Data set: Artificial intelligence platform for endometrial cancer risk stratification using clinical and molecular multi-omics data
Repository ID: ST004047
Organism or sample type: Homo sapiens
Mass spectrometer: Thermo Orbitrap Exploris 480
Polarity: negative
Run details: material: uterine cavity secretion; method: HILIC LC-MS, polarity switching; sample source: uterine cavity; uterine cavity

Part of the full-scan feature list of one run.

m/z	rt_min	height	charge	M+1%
485.087	5.39	3.8e5	-	-
558.989	5.39	3.7e5	-	-
208.073	5.39	3.6e5	-	-
173.093	5.39	3.6e5	-	-
882.868	5.40	2.3e6	1	27
855.849	5.40	1.9e6	1	28
196.134	5.40	1.3e6	1	13
119.035	5.40	1.2e6	-	-
252.066	5.40	1.2e6	-	-
196.062	5.40	1.1e6	-	-
819.873	5.40	1.0e6	-	-
73.030	5.40	9.5e5	-	-
377.100	5.40	7.2e5	-	-
204.051	5.40	6.2e5	-	-
122.976	5.40	5.8e5	-	-
541.265	5.40	5.4e5	-	-
185.057	5.41	3.3e6	1	9
274.112	5.41	2.7e6	1	16
166.018	5.41	1.8e6	-	-
172.098	5.41	1.8e6	-	-
248.150	5.41	9.6e5	-	-
213.040	5.41	9.0e5	-	-
564.997	5.41	6.7e5	-	-
141.067	5.41	6.7e5	-	-
240.124	5.41	5.9e5	-	-
151.026	5.41	5.7e5	-	-
507.068	5.41	5.2e5	-	-
261.055	5.41	4.5e5	-	-
432.181	5.41	4.0e5	-	-
249.062	5.41	3.7e5	-	-
711.994	5.41	3.7e5	-	-
75.009	5.42	4.3e6	-	-
116.035	5.42	2.8e6	1	6
292.140	5.42	2.5e6	1	13
161.046	5.42	2.4e6	-	-
270.065	5.42	1.5e6	1	15
72.993	5.42	1.2e6	-	-
375.070	5.42	7.7e5	-	-
275.054	5.42	7.0e5	-	-
80.917	5.42	5.9e5	-	-
